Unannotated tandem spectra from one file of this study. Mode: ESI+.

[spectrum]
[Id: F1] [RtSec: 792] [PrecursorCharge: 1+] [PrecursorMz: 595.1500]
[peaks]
350.2723(133)
351.1407(139)
432.2766(129)
458.2042(127)
465.1996(141)
479.3132(136)
480.2831(121)
481.3203(109)
548.3557(151)
550.3180(278)
551.1394(99)
558.2234(109)
565.3011(102)
576.2144(999)
577.2490(344)
578.2299(165)
585.0679(105)
585.9609(112)

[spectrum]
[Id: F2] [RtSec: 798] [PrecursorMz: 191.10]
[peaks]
111.9962(50)
122.9719(369)
128.1381(50)
129.0717(76)
130.1690(123)
147.1023(59)
155.1553(74)
172.1687(355)
173.1076(999)
174.0943(174)

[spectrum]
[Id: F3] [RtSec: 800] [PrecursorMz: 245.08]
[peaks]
157.1434(170)
171.1570(142)
185.1953(72)
196.1413(51)
199.0793(999)
200.0501(65)
209.1411(43)
226.1253(177)
227.1236(248)
228.1582(43)
229.1803(164)

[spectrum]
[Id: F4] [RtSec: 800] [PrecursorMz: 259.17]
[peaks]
123.1146(85)
140.0461(625)
141.1592(567)
171.2120(221)
185.0640(92)
191.0828(85)
197.2282(88)
198.1719(89)
199.1474(336)
200.1038(72)
212.0312(73)
213.1031(178)
214.2214(280)
222.2276(192)
223.1240(115)
240.1550(594)
241.1516(999)
242.1918(366)

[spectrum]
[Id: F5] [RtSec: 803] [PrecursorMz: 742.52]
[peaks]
337.3224(243)
427.0368(582)
512.3113(182)
527.2860(266)
580.6038(234)
594.2142(158)
595.2520(187)
610.3254(198)
612.4099(169)
613.4949(220)
627.3462(169)
628.2959(217)
697.2477(245)
698.3498(258)
706.2992(203)
723.2343(999)
724.3732(965)
725.3209(467)

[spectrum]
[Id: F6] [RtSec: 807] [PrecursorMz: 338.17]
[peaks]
145.1282(43)
163.0544(85)
183.1971(302)
279.2135(43)
288.9269(72)
294.2137(41)
297.0984(306)
315.2284(999)
319.1560(212)
320.2209(149)
321.2304(56)
324.9888(507)
329.3302(118)

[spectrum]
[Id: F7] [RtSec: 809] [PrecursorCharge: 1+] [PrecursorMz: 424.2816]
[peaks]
242.2549(134)
262.3026(103)
334.1849(507)
335.2330(143)
339.2912(137)
362.3102(85)
365.1758(728)
366.1790(104)
379.1877(87)
380.2621(101)
387.2197(185)
388.2556(93)
394.2646(74)
405.2252(999)
406.2792(697)
407.2545(238)
414.1588(81)
415.1649(151)

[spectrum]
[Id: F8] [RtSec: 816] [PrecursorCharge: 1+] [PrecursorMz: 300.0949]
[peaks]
209.1518(157)
211.1413(324)
223.2014(93)
226.0840(86)
229.1285(98)
238.0907(109)
239.2353(84)
241.0112(999)
242.2009(198)
253.1043(86)
254.2079(80)
255.0703(174)
271.1251(250)
273.1332(80)
281.0863(615)
282.1320(273)
283.1016(302)
291.1836(86)

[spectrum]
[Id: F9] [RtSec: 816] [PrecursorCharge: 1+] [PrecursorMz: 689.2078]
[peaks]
347.2275(311)
365.2371(267)
467.2558(84)
509.2349(999)
510.3259(179)
516.6918(41)
517.4142(43)
527.2661(850)
528.2261(154)
569.2218(82)
629.2896(665)
630.2284(173)
670.5504(108)
671.3266(196)
672.2719(58)

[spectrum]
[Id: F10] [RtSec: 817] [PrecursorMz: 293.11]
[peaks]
176.1736(54)
204.1466(55)
206.1783(46)
222.1361(297)
228.1696(48)
232.1050(44)
233.1645(64)
246.0611(55)
247.1207(271)
248.1348(101)
249.2720(107)
250.2304(46)
274.1788(222)
275.1946(999)
276.0695(119)
283.3514(59)
284.2949(55)

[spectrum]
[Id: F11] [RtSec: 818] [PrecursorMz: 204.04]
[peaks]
84.0549(93)
112.0812(64)
129.1265(611)
136.0439(249)
140.0642(75)
141.1249(75)
143.1868(74)
148.1495(129)
157.1031(123)
158.1369(251)
159.1702(42)
160.1833(70)
168.1715(99)
183.0275(63)
185.0969(404)
186.1458(999)
187.0969(206)

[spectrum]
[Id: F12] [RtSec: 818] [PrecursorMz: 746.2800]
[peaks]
241.0852(130)
242.1307(216)
403.1294(452)
503.0260(165)
527.3600(366)
543.2213(245)
565.2681(160)
616.4142(132)
624.9740(326)
630.2936(199)
685.1724(179)
701.3443(190)
702.2809(190)
709.1442(148)
710.3208(150)
727.2917(782)
728.2743(999)
729.2357(187)

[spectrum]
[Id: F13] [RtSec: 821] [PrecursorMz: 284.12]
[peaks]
140.1421(114)
153.1707(125)
207.1077(999)
225.1562(991)
226.2388(60)
236.1857(257)
237.1589(47)
254.1252(241)
265.1589(89)
266.1507(309)
267.2211(67)

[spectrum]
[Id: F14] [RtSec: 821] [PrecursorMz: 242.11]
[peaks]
153.0475(43)
165.1683(144)
183.1893(999)
194.1345(145)
212.0816(67)
223.1043(70)
224.1317(291)
225.1770(562)

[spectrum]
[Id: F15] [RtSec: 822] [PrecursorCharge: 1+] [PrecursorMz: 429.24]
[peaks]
210.1732(186)
242.1961(198)
266.2679(111)
267.2161(111)
315.0660(164)
339.4142(120)
340.2181(110)
355.2593(124)
371.2624(256)
384.2304(128)
392.1953(153)
393.2177(132)
398.1484(120)
410.2270(999)
411.2346(779)
412.2279(263)
419.3996(313)
420.4529(256)

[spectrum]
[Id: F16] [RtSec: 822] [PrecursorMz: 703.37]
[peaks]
459.3659(164)
473.3056(151)
499.3060(147)
555.3589(159)
571.3712(254)
574.3822(174)
587.3734(270)
588.4839(152)
589.3864(151)
642.2770(162)
658.2244(343)
659.0327(238)
659.7999(164)
666.3002(141)
684.3225(999)
685.3348(855)
686.1757(284)
693.1388(161)

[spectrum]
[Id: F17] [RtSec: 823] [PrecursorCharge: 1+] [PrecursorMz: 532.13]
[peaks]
351.1899(122)
367.2734(106)
369.1743(169)
401.3708(102)
403.2719(229)
411.1798(441)
418.2459(119)
457.2025(101)
471.1127(369)
485.2385(97)
487.3549(191)
495.1925(97)
501.5048(128)
513.2952(999)
514.2672(551)
515.2668(168)
521.7344(145)
522.4928(209)

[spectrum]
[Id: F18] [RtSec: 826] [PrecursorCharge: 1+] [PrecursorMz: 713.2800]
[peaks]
429.3255(176)
468.8894(160)
510.3841(151)
527.2511(611)
550.2606(175)
565.1229(224)
592.0627(270)
597.2805(249)
599.3624(190)
612.4810(183)
638.0543(198)
652.2064(163)
668.3241(191)
669.2703(319)
677.0033(164)
694.2496(999)
695.2303(595)
696.2617(500)

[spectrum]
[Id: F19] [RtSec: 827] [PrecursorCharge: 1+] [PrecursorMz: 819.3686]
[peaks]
300.2108(91)
315.0759(733)
476.2171(145)
477.1867(142)
527.2478(999)
596.3527(81)
632.0231(89)
671.3390(90)
672.3248(92)
698.1895(88)
699.3014(121)
704.4233(98)
760.3486(89)
774.3855(165)
775.2675(193)
800.3613(549)
801.3795(716)
802.3223(249)

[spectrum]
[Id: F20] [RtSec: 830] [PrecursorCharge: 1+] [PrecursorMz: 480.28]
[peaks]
305.1422(114)
317.2483(132)
333.1929(194)
348.3163(134)
351.1973(147)
365.3552(153)
367.2944(123)
409.2035(108)
418.3500(137)
421.8627(116)
434.3902(137)
435.2818(228)
436.2988(327)
443.3460(112)
450.2708(116)
461.2389(999)
462.2489(757)
463.2945(156)

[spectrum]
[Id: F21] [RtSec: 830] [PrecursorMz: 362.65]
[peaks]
200.0104(108)
226.1055(152)
231.1926(146)
242.1416(110)
247.2700(96)
249.0905(106)
272.2328(117)
273.2258(90)
274.0970(113)
300.0325(114)
302.2428(139)
314.2631(127)
316.2365(88)
326.2214(183)
332.1620(159)
344.2107(999)
345.1551(519)
354.0051(110)

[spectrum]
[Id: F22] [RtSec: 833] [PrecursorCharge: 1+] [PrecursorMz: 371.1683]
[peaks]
198.9907(88)
220.2164(83)
254.3081(999)
282.2064(61)
323.6986(40)
352.3582(170)
353.3340(404)
354.2769(107)

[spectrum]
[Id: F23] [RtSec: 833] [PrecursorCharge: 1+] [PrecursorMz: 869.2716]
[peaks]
526.4840(167)
527.2399(933)
642.0594(172)
688.1308(267)
705.8397(192)
706.5542(189)
721.3656(191)
753.4604(186)
754.3911(204)
808.1705(722)
809.3752(212)
823.4232(145)
824.5442(151)
825.5894(150)
829.5132(163)
850.4362(999)
851.3599(470)
852.0833(233)

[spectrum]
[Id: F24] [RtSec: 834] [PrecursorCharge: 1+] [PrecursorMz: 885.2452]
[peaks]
539.3596(160)
542.1796(249)
543.2269(744)
737.3337(214)
755.3768(202)
756.3827(275)
765.4021(163)
769.3916(146)
770.3959(198)
786.4099(166)
825.0984(213)
840.3573(219)
841.4962(185)
848.5309(155)
865.4053(464)
866.3295(999)
867.3247(912)
868.2767(607)

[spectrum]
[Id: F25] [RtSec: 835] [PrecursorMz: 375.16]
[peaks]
212.1680(99)
237.2801(120)
254.1921(212)
257.3220(110)
285.2665(140)
293.1523(95)
314.2769(167)
315.2485(92)
330.2306(150)
331.1953(135)
338.3569(89)
344.2100(85)
346.3030(104)
356.2237(999)
357.2101(591)
358.2039(216)
365.1187(151)
365.9287(90)

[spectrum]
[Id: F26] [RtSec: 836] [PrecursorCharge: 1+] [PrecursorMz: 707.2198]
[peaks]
365.1901(999)
366.1888(889)
464.9621(101)
579.4184(41)
580.4500(52)
588.2639(41)
594.4504(52)
595.3483(44)
664.3014(62)
665.3531(47)
690.2615(290)
691.3413(253)
692.4117(98)

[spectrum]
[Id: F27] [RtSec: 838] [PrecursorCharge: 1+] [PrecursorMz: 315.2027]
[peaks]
208.1796(631)
244.0975(53)
267.1350(217)
278.1959(134)
279.2071(111)
296.2097(524)
297.2181(999)
298.1879(120)

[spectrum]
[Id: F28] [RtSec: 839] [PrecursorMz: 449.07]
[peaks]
163.0465(42)
223.1313(632)
365.1933(92)
381.1105(481)
402.9709(999)
430.2649(67)
431.2030(74)
432.2682(41)

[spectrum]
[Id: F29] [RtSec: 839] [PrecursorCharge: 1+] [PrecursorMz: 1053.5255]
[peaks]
730.4848(76)
880.4794(72)
924.5731(156)
925.5583(96)
981.4969(68)
982.6210(65)
991.4998(78)
992.5819(72)
1008.6052(162)
1009.5696(719)
1010.5536(353)
1023.6194(123)
1024.7816(152)
1025.6080(999)
1026.5530(660)
1035.5690(570)
1036.5596(469)
1037.6150(166)

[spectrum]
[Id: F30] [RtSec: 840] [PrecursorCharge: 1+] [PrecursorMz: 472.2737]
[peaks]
225.1416(82)
310.2887(87)
343.2459(99)
351.0747(109)
356.1390(89)
358.2866(95)
382.1541(98)
383.2067(97)
411.0811(91)
412.1444(88)
413.2668(95)
427.2325(197)
428.1592(138)
435.4331(244)
436.3558(110)
453.2653(999)
454.2070(683)
455.2386(100)

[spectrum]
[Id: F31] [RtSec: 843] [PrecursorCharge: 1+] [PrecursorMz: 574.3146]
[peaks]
411.2594(195)
412.2102(148)
440.3118(160)
442.1873(167)
444.3544(139)
445.2884(189)
453.1957(174)
460.2417(179)
513.3527(157)
515.1604(139)
527.5285(137)
529.2719(257)
530.3369(188)
543.2378(178)
555.2634(999)
556.2489(783)
557.2670(328)
564.6568(212)

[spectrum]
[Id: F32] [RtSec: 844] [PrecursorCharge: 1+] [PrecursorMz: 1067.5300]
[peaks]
699.4620(65)
841.4901(74)
938.5876(169)
939.6024(89)
995.5673(71)
996.5026(56)
1006.5906(56)
1021.8269(62)
1022.7864(205)
1023.5845(686)
1024.5789(337)
1037.5624(124)
1038.6903(139)
1039.5874(999)
1040.5823(734)
1049.5634(497)
1050.5601(587)
1051.6115(205)

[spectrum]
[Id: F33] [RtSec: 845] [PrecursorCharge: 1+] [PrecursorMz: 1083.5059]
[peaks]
857.3535(92)
910.6102(88)
954.4851(159)
955.5447(107)
1011.5453(76)
1012.6570(70)
1037.6121(74)
1038.5100(223)
1039.5009(814)
1040.6276(501)
1053.6460(141)
1054.8097(334)
1055.5813(999)
1056.5657(741)
1064.5735(111)
1065.4878(500)
1066.4717(592)
1067.5627(176)

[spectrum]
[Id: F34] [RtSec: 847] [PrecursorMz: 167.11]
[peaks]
86.1016(220)
120.1011(999)
149.0925(67)

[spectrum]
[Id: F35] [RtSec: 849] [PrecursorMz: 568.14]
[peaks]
226.1726(512)
405.2478(199)
407.1900(174)
439.2858(262)
447.3415(211)
451.5158(179)
452.5080(203)
453.7822(152)
495.1400(168)
505.3697(297)
506.8860(164)
508.2724(210)
509.1557(381)
523.1547(209)
524.1146(155)
549.3453(999)
550.4227(572)
551.2457(318)

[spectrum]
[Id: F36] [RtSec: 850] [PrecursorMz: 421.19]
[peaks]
242.1583(188)
259.1766(173)
287.1242(339)
304.2250(377)
305.2265(170)
333.2286(153)
334.1789(175)
347.1463(198)
353.1417(306)
376.1892(389)
377.2512(178)
384.2441(211)
390.2045(248)
402.1989(999)
403.2044(836)
404.2278(330)
411.1375(270)
411.9630(242)

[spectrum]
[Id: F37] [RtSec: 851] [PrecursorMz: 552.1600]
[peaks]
208.0921(158)
209.0308(566)
210.1238(509)
423.2464(209)
431.2515(190)
436.2596(144)
437.2277(136)
438.2589(127)
439.3296(152)
467.0137(199)
490.7522(120)
505.1943(122)
515.3552(210)
533.1939(999)
534.2793(621)
535.3077(309)
541.9677(218)
543.0168(129)

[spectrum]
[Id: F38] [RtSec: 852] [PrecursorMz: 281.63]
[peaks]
136.0742(97)
165.2103(182)
206.9733(93)
208.2100(289)
209.1580(360)
210.1913(999)
235.1749(176)
236.1859(532)
237.2117(150)
238.1058(187)
239.1832(121)
240.1093(103)
251.0017(167)
253.2384(512)
263.2978(433)
264.1487(236)
265.1948(202)
272.0565(229)

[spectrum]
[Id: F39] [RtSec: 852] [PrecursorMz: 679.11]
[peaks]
336.1764(368)
337.2701(135)
365.2187(360)
397.3661(165)
426.3808(326)
507.3016(545)
516.2322(193)
527.2391(999)
560.3697(114)
561.3047(109)
563.2729(159)
564.2438(176)
597.4028(194)
631.9999(112)
634.3356(175)
660.2767(509)
661.2347(417)
662.3683(184)

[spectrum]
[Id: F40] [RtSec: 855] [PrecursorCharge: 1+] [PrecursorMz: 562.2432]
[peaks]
412.2125(200)
442.3132(241)
446.2904(229)
478.1433(185)
487.1267(224)
501.2689(552)
502.0813(183)
502.9357(299)
517.0624(188)
518.1002(415)
519.3101(270)
527.1188(210)
531.4594(181)
532.2411(207)
543.2332(999)
544.2920(710)
545.2823(788)
546.3308(238)

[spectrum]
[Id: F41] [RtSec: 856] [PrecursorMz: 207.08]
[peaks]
122.9571(277)
137.1678(54)
146.1541(47)
147.0974(48)
162.1281(76)
163.0891(64)
180.1871(108)
189.1128(999)
190.0969(137)

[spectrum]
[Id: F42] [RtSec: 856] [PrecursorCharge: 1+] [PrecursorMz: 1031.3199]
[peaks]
527.3605(999)
706.6288(73)
736.3116(59)
867.7208(83)
868.3900(226)
869.2527(127)
902.3514(71)
930.4098(63)
969.2562(91)
970.3430(249)
971.3352(178)
983.3815(63)
996.5934(65)
997.4598(252)
1001.4181(310)
1012.3990(313)
1013.5543(316)
1014.5227(249)

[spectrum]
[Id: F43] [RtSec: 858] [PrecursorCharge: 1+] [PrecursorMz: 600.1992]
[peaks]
283.3261(155)
301.1786(606)
439.2677(124)
468.2198(110)
470.3669(114)
479.1714(146)
485.5731(140)
486.4779(108)
527.2728(123)
537.2694(112)
540.3483(106)
555.3016(169)
556.2653(105)
563.2841(123)
581.2687(999)
582.3707(454)
583.2876(120)
590.1776(106)

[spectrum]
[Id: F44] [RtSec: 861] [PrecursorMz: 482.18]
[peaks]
319.3030(551)
361.1683(114)
366.3444(114)
368.2591(181)
383.2553(158)
391.2812(175)
393.1470(108)
421.1158(211)
422.2445(105)
423.3004(166)
437.1100(348)
438.2410(191)
445.2553(220)
452.2270(106)
463.2439(999)
464.1941(488)
465.2602(211)
472.5719(228)

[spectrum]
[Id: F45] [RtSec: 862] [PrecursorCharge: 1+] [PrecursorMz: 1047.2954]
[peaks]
543.2321(410)
932.4863(112)
950.5594(75)
955.3634(75)
973.2118(173)
986.4169(101)
999.4612(133)
1002.7992(162)
1003.5657(353)
1010.5312(264)
1012.3033(353)
1016.6326(464)
1017.5028(999)
1018.5797(89)
1027.8223(83)
1028.4619(541)
1029.4518(615)
1030.5916(204)

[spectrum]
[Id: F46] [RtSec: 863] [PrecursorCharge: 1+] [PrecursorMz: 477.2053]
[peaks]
226.0661(118)
314.1325(239)
316.3013(145)
347.2286(92)
361.3085(104)
365.1608(96)
369.0728(76)
387.2327(999)
388.1720(74)
405.2397(148)
418.4320(85)
432.2052(110)
433.1864(95)
446.4317(83)
458.3224(741)
459.2878(621)
460.3859(136)
467.4968(149)

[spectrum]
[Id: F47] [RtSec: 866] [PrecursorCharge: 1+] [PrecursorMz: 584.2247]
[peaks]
242.1952(122)
421.2267(407)
450.2299(107)
453.2786(151)
454.3576(132)
468.3956(210)
469.2278(136)
470.2432(240)
482.4173(117)
509.2484(200)
525.4323(145)
527.3164(133)
539.3472(225)
540.2057(171)
554.4697(140)
565.1467(999)
566.2771(647)
567.3307(168)

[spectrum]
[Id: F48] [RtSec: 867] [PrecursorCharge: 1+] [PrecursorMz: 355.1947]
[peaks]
165.1384(99)
183.0829(185)
195.2426(52)
218.1609(65)
224.1486(222)
225.1687(41)
248.3107(79)
249.2043(48)
264.2120(62)
266.2047(110)
273.0956(126)
289.2726(95)
319.2418(392)
320.3428(71)
336.1389(116)
337.2481(999)
338.2575(191)
345.2263(81)

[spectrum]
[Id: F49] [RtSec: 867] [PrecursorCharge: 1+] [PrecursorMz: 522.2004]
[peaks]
179.1661(194)
331.2378(212)
359.1628(126)
360.2943(135)
401.2601(115)
402.4723(126)
407.2728(120)
438.2142(133)
461.0618(138)
478.3581(184)
485.1745(165)
486.2767(135)
491.3549(125)
503.2485(731)
504.2808(999)
505.3369(207)
512.1132(320)
513.0254(130)

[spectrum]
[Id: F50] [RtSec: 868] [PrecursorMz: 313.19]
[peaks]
277.2247(350)
294.3690(109)
295.2207(999)

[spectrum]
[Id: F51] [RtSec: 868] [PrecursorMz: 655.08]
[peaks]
467.1542(132)
470.3381(179)
492.3840(158)
523.2552(114)
525.3653(114)
534.3232(145)
535.3926(102)
539.3527(100)
540.3717(118)
541.3040(129)
594.4517(135)
595.5041(115)
596.4199(113)
610.3858(197)
611.4834(147)
636.3095(999)
637.2847(495)
638.2501(221)

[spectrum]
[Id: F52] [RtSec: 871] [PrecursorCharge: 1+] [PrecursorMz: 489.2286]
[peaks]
174.1900(319)
269.1947(376)
326.1603(185)
331.2702(132)
347.1275(124)
357.3434(273)
368.1797(129)
373.2802(136)
399.3365(145)
414.2412(123)
429.1294(159)
444.3147(356)
445.2631(133)
453.1963(130)
470.2468(942)
471.2778(999)
472.3455(208)
479.6553(433)

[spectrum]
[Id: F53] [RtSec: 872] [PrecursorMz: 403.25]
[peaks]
140.0941(128)
241.1810(65)
272.1814(66)
285.1504(132)
286.2013(88)
288.2315(122)
314.0649(75)
315.2725(79)
343.1520(62)
344.2310(111)
358.1632(82)
359.1815(97)
367.2337(117)
384.2322(999)
385.2575(598)
386.2948(192)
393.4810(118)
394.4230(75)

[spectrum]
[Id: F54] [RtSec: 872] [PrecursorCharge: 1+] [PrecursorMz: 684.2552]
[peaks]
461.1808(173)
492.3560(197)
521.1060(225)
528.0109(202)
565.1706(251)
568.2544(171)
570.2817(264)
600.0685(173)
609.3088(234)
623.1254(179)
623.9526(173)
639.1628(298)
648.2109(183)
655.3113(189)
665.1980(999)
666.4020(888)
667.3022(522)
668.5421(254)

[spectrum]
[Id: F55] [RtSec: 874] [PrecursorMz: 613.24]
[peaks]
427.1424(123)
451.1784(127)
484.2975(133)
493.2495(120)
497.4193(288)
499.3943(163)
500.2414(209)
511.1187(128)
528.1680(346)
529.1241(129)
544.0671(262)
565.9427(302)
568.3114(308)
576.2715(122)
582.2793(133)
594.2983(999)
595.3850(730)
596.3603(279)

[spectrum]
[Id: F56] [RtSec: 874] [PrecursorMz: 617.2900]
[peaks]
355.2740(451)
454.4421(186)
455.4781(191)
469.4652(227)
470.5304(263)
476.5286(186)
485.3098(228)
487.3419(254)
501.4570(277)
543.3076(194)
557.2225(191)
558.3371(236)
570.3542(196)
572.2885(327)
580.5026(209)
598.2686(965)
599.3575(999)
600.3326(330)

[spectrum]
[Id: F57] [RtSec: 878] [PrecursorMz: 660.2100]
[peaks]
317.3418(168)
497.3780(173)
528.2072(215)
531.2983(300)
540.2893(167)
544.3274(355)
545.4735(147)
546.3555(164)
585.0552(155)
599.2961(188)
615.3063(181)
617.2292(144)
624.4786(131)
629.2164(151)
641.3410(999)
642.2964(911)
643.3237(286)
650.2109(125)

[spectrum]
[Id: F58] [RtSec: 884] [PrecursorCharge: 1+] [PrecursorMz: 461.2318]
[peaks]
242.2404(999)
313.1333(118)
315.2579(148)
323.9765(96)
329.1494(100)
340.2158(105)
341.2012(99)
343.3690(166)
347.3635(163)
402.1935(88)
415.4081(92)
416.2251(144)
418.2831(87)
426.3285(95)
442.2362(450)
443.2738(453)
444.1128(116)
452.4312(133)

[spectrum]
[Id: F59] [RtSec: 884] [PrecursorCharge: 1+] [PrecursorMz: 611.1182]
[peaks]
223.0743(190)
268.2257(125)
269.1690(99)
366.0676(146)
367.0822(192)
382.3414(115)
402.9637(143)
445.2344(177)
449.2083(100)
527.2658(999)
543.2940(830)
564.2451(139)
565.1191(687)
566.1288(151)
567.2128(137)
592.2659(440)
593.3469(321)
594.2852(159)

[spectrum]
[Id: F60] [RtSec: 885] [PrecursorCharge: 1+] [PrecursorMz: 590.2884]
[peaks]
267.1974(194)
427.3907(163)
428.2227(139)
431.4668(130)
458.3021(191)
460.5343(133)
461.3215(152)
469.1720(151)
474.2994(244)
501.3259(130)
528.7768(215)
529.9931(152)
531.3945(135)
545.2118(187)
554.2562(138)
571.3104(999)
572.3068(682)
573.2778(186)

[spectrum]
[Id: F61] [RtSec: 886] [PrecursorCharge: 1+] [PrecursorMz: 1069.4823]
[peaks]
939.5919(87)
940.5116(164)
941.5385(67)
997.5211(67)
1022.6661(58)
1023.5354(85)
1024.5900(442)
1025.5566(783)
1026.5085(335)
1038.5520(66)
1039.4872(115)
1040.5753(523)
1041.5190(999)
1042.4836(640)
1050.5282(265)
1051.5653(615)
1052.5449(530)
1053.6202(164)

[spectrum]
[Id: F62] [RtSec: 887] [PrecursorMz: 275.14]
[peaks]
129.1564(107)
156.0655(999)
157.0493(930)
158.1685(243)
175.1790(165)
185.2048(201)
186.1768(783)
187.1365(114)
191.0247(145)
206.9699(106)
228.1610(522)
229.0599(110)
238.0692(214)
256.1422(622)
257.1937(436)
258.1236(335)
259.2796(101)
265.2925(159)

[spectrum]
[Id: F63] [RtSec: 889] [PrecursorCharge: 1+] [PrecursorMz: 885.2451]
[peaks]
543.4094(536)
544.2535(884)
545.2040(290)
690.3359(181)
721.0625(306)
726.3171(305)
758.6411(216)
759.5118(229)
796.0702(196)
797.1174(186)
839.7950(181)
841.9974(365)
843.0358(196)
856.2057(182)
867.5120(326)
868.4327(999)
869.4681(967)
870.4189(473)

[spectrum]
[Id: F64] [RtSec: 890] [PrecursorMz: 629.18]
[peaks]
467.2711(280)
497.4428(155)
500.2935(172)
508.2201(209)
513.2192(245)
514.2643(200)
544.2816(178)
568.2061(235)
569.2572(259)
570.3025(209)
584.3369(270)
585.4268(166)
593.2458(221)
598.2416(184)
610.3096(999)
611.2997(790)
612.2618(264)
620.4740(231)

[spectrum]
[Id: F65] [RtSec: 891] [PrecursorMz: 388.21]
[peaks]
242.2288(123)
270.2563(128)
271.2020(135)
274.2617(53)
297.0684(49)
299.1370(56)
304.0959(51)
328.2695(60)
331.1252(100)
342.1316(55)
343.2557(70)
344.2013(77)
345.2269(80)
352.2620(49)
369.3657(215)
370.2254(999)
371.1846(286)
372.2196(56)

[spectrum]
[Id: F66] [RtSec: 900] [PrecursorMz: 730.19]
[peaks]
226.1637(779)
387.1545(433)
388.2003(221)
445.3263(237)
527.2031(985)
528.2280(244)
543.3170(426)
544.3395(284)
565.2228(210)
569.2736(303)
608.9498(626)
669.1759(348)
671.2401(225)
685.2919(227)
686.3332(281)
711.3414(808)
712.3215(999)
713.2585(386)

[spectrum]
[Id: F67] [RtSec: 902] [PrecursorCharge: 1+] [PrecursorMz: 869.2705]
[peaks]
362.4180(125)
525.1785(286)
527.4141(244)
642.2745(156)
644.6007(148)
687.2322(404)
688.4086(187)
705.1334(629)
747.1285(178)
747.9908(124)
807.2451(999)
808.3676(374)
822.0664(385)
847.5994(469)
848.5148(308)
849.2203(436)
850.1648(655)
851.6862(123)

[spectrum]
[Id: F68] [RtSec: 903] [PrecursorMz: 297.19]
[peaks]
208.1637(65)
226.2112(105)
261.1442(52)
279.1641(999)

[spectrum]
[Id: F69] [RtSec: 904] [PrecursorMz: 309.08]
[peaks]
147.1818(47)
221.2319(46)
225.2320(231)
234.1480(43)
265.1746(285)
272.1875(126)
273.1848(337)
290.1555(195)
291.1854(999)
292.1676(55)
299.3624(86)

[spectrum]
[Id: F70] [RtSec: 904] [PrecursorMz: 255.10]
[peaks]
123.0760(999)
194.2178(646)
195.1949(895)
196.1726(126)
237.1731(448)
238.2588(54)

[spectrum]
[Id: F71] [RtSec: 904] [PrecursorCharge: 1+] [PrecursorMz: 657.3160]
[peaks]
315.2620(252)
471.3094(106)
507.2672(108)
509.3142(110)
525.1902(98)
536.1476(151)
537.2579(124)
541.3671(203)
542.3104(125)
543.3950(150)
582.4054(105)
595.8876(106)
598.2810(110)
612.3449(284)
613.3292(226)
638.2709(999)
639.2678(586)
640.3215(247)

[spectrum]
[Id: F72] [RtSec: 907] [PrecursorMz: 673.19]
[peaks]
331.1602(319)
347.1802(172)
428.2010(183)
429.2184(169)
451.1874(227)
509.3361(285)
510.3279(353)
552.1455(217)
553.2380(173)
557.1898(274)
558.2070(194)
611.3199(175)
612.2997(163)
629.1495(269)
636.2618(245)
654.3602(999)
655.3502(660)
656.3735(223)

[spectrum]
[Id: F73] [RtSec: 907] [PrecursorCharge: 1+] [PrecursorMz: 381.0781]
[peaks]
225.9314(126)
242.1892(164)
246.1292(128)
250.1562(157)
268.1651(239)
291.7276(136)
293.2316(178)
294.2809(243)
314.0606(218)
315.1890(443)
336.0674(132)
338.3658(363)
345.9271(140)
364.2113(999)
365.2141(858)
366.2971(532)
373.7242(231)
377.2143(129)

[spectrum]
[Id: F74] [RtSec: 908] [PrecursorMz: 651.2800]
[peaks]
447.3160(156)
518.6311(129)
521.3345(193)
530.9603(177)
535.0083(236)
536.2465(134)
537.2897(184)
551.6602(126)
576.9675(152)
578.0323(191)
588.1482(133)
590.2218(134)
592.2270(157)
593.2493(180)
606.4103(216)
632.2402(999)
633.2485(517)
634.2194(227)

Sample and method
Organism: Bacillus
Acquired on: LTQ FT
Preparation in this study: Bacterial colonies on agar sampled directly by nanospray desorption electrospray ionisation (nanoDESI) MS/MS on an LTQ FT instrument.
Material: bacterial colony
Method: nanoDESI LTQ FT
Title: MS/MS networking guided analysis of molecule and gene cluster families - Figure 1
